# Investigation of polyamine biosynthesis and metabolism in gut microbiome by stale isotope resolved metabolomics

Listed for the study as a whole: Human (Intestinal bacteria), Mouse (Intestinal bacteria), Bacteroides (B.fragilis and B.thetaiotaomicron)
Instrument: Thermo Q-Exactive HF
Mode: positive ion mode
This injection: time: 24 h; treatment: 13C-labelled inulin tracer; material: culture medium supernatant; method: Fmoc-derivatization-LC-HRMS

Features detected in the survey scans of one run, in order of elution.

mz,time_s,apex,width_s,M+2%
100.0841,459,6.7e5,1,-
179.3515,459,5.4e5,3,-
178.8214,459,4.9e5,4,-
81.0704,459,2.4e6,13,-
176.0616,460,1.1e6,5,-
402.1734,460,2.4e6,8,-
91.9870,460,1.1e6,2,-
271.2627,460,6.3e5,459,-
611.2010,460,5.1e5,4,-
313.1257,460,2.6e6,10,-
387.1542,460,2.0e6,9,-
195.0800,460,1.6e6,8,-
294.1120,460,1.5e6,8,-
177.0698,460,1.1e6,8,-
195.0995,460,6.1e5,3,-
152.0613,460,5.7e5,4,-
447.3460,461,8.4e5,7,-
160.0238,461,7.8e5,8,-
165.0696,461,1.8e6,8,-
180.0967,461,9.8e5,8,-
729.2465,461,8.5e5,7,-
213.1099,461,6.3e5,3,-
295.2870,461,5.2e5,2,-
180.0384,462,8.2e5,7,-
83.0860,462,7.5e5,4,-
130.1190,462,4.9e5,6,-
108.0527,462,9.8e5,44,-
117.0376,462,7.7e5,7,-
179.1500,462,1.9e6,4,-
129.1274,462,8.9e5,111,-
130.1542,463,1.3e6,10,-
180.1012,463,1.8e6,7,-
395.0714,463,8.9e5,9,-
552.6384,464,7.1e5,6,-
179.0184,464,6.9e5,3,-
91.0393,464,1.9e6,10,-
131.1647,464,7.0e5,52,-
79.0548,464,1.8e6,15,-
101.0963,464,1.6e6,17,-
207.1224,464,6.9e5,7,-
149.0447,464,6.4e5,27,-
130.1538,465,1.4e6,5,-
209.0957,465,1.0e6,6,-
145.1221,465,5.5e5,14,-
130.1986,465,5.3e5,7,-
253.0854,465,4.7e5,5,-
733.1988,466,1.7e6,8,11
113.0962,466,7.6e5,17,-
450.2379,466,6.1e5,6,-
130.1225,466,6.6e5,16,-
275.2576,466,5.5e5,49,-
104.0497,466,3.0e6,5,-
90.0553,466,2.5e6,5,-
143.1428,466,8.9e5,20,-
89.0601,467,3.0e6,2,-
133.1010,467,5.4e5,11,-
357.1800,468,8.0e5,5,-
102.1280,468,1.8e6,20,-
130.1187,468,5.9e5,4,-
334.1043,469,1.1e6,7,-
225.0599,469,4.9e5,12,-
139.1115,469,1.6e6,16,-
131.1647,469,6.0e5,9,-
130.1540,469,1.5e6,8,-
225.1957,469,6.5e5,7,-
88.0761,470,5.8e5,51,-
98.5123,470,4.9e5,10,-
316.3204,470,8.7e5,7,-
136.0213,471,1.8e6,2,-
91.0393,471,1.8e6,2,-
130.1990,471,5.7e5,5,-
115.1118,471,1.2e6,38,-
104.0497,471,2.7e6,2,-
130.1181,471,5.3e5,2,-
298.1432,472,2.8e6,5,27
79.0548,472,1.8e6,3,-
136.0213,472,1.8e6,1,-
120.0655,472,1.0e6,5,-
301.1534,472,6.5e5,4,-
343.2010,472,5.4e5,4,29
76.0763,472,5.3e5,5,-
114.0914,472,3.0e6,8,-
214.0892,472,1.4e6,566,-
109.1013,472,6.7e5,52,-
130.1196,472,5.9e5,4,-
102.1280,473,1.7e6,3,-
139.1115,473,1.6e6,2,-
300.2164,473,1.6e6,5,-
130.1544,473,1.5e6,11,-
101.0964,474,1.5e6,15,-
85.0652,474,1.0e6,4,-
151.1479,474,6.2e5,7,-
104.0497,474,2.9e6,4,-
272.1851,474,2.6e6,6,-
81.0704,474,2.3e6,13,-
195.1377,474,1.8e6,6,-
91.0394,474,1.8e6,14,-
277.1405,474,9.9e5,4,-
87.0809,474,9.2e5,31,-
172.1693,474,2.7e6,7,-
323.1350,475,6.4e5,3,-
130.1987,475,5.7e5,6,-
116.0527,476,1.9e6,23,-
79.0548,476,1.8e6,4,-
179.1485,476,8.7e5,5,-
131.1560,476,8.7e5,16,-
130.1543,476,1.7e6,6,-
259.0750,476,6.3e5,8,-
179.1006,477,6.4e5,8,-
136.0214,478,2.1e6,11,-
373.3028,478,9.9e5,9,-
414.2652,478,7.6e5,12,-
257.1279,478,2.8e6,6,-
130.1542,478,1.6e6,7,-
224.1276,478,8.4e5,22,-
479.1958,478,6.5e5,5,-
130.1189,478,6.3e5,4,-
378.6220,478,5.1e5,3,-
180.0800,479,7.6e5,4,-
176.0613,479,5.0e5,4,-
214.1221,479,1.3e6,2,-
180.0805,479,6.9e5,4,-
447.3461,479,5.7e5,3,-
191.0851,479,5.2e5,7,-
278.0572,479,6.1e5,4,-
121.0647,479,5.8e5,12,-
173.1193,480,2.6e6,6,-
295.2870,480,1.4e6,6,30
118.0652,480,1.3e6,10,-
129.1021,480,6.2e5,6,-
114.0914,480,2.9e6,4,-
147.1400,480,6.9e5,5,-
165.0909,480,6.0e5,8,-
139.1115,481,1.5e6,11,-
181.0643,482,2.5e6,7,-
85.0652,482,1.0e6,12,-
130.1987,482,5.9e5,7,-
405.1875,482,8.3e5,4,-
179.0192,482,5.1e5,5,-
81.0704,483,2.3e6,2,-
217.1066,483,5.8e5,7,-
130.1543,484,1.9e6,7,-
304.2993,484,3.0e6,6,-
104.0497,484,2.2e6,4,-
79.0548,484,1.7e6,7,-
130.1187,485,6.0e5,5,-
81.0704,485,2.1e6,2,-
139.1115,485,1.6e6,1,-
91.0394,486,1.6e6,3,-
136.0213,486,1.8e6,3,-
150.0265,486,1.2e6,35,-
256.2993,486,6.7e5,7,-
137.1322,487,1.0e6,39,-
130.1221,487,4.9e5,8,-
174.1226,487,1.2e6,6,4
351.1696,487,1.2e6,6,-
193.1009,487,8.3e5,6,-
171.1125,487,1.6e6,7,-
130.1989,488,6.2e5,4,-
102.1280,488,2.1e6,26,-
136.0213,488,1.8e6,2,-
99.5125,488,1.1e6,2,-
81.0704,489,2.3e6,3,-
91.0394,489,1.6e6,9,-
101.0963,489,1.5e6,3,-
115.1118,489,1.1e6,3,-
130.1186,489,6.0e5,2,-
412.3201,490,1.8e6,6,6
136.0213,490,1.8e6,3,-
80.0500,490,1.4e6,22,-
130.1541,490,1.9e6,12,-
130.1988,490,6.4e5,3,-
81.0704,491,2.3e6,2,-
340.1536,491,1.5e6,5,-
149.0447,491,5.3e5,3,-
79.0548,491,1.7e6,4,-
130.1184,491,6.0e5,2,-
362.1355,491,5.1e5,7,-
118.0863,492,1.4e6,4,-
385.2113,492,8.1e5,6,-
219.0947,492,4.8e5,7,-
89.0601,492,3.0e6,3,-
118.0865,492,1.2e6,2,-
100.0759,492,6.9e5,9,-
130.1200,492,6.4e5,3,-
114.0915,494,3.1e6,13,-
81.0704,494,2.1e6,3,-
130.1987,494,6.4e5,5,-
101.0963,494,1.5e6,4,-
130.1544,495,1.9e6,11,-
136.0213,495,1.8e6,3,-
116.0527,495,1.8e6,4,-
85.0652,495,9.3e5,4,-
277.1793,495,5.7e5,8,-
139.1115,495,1.7e6,6,-
213.0461,495,9.8e5,6,-
172.1692,495,8.6e5,8,-
159.0649,495,7.6e5,56,-
130.1186,496,5.8e5,3,-
79.0548,497,1.8e6,8,-
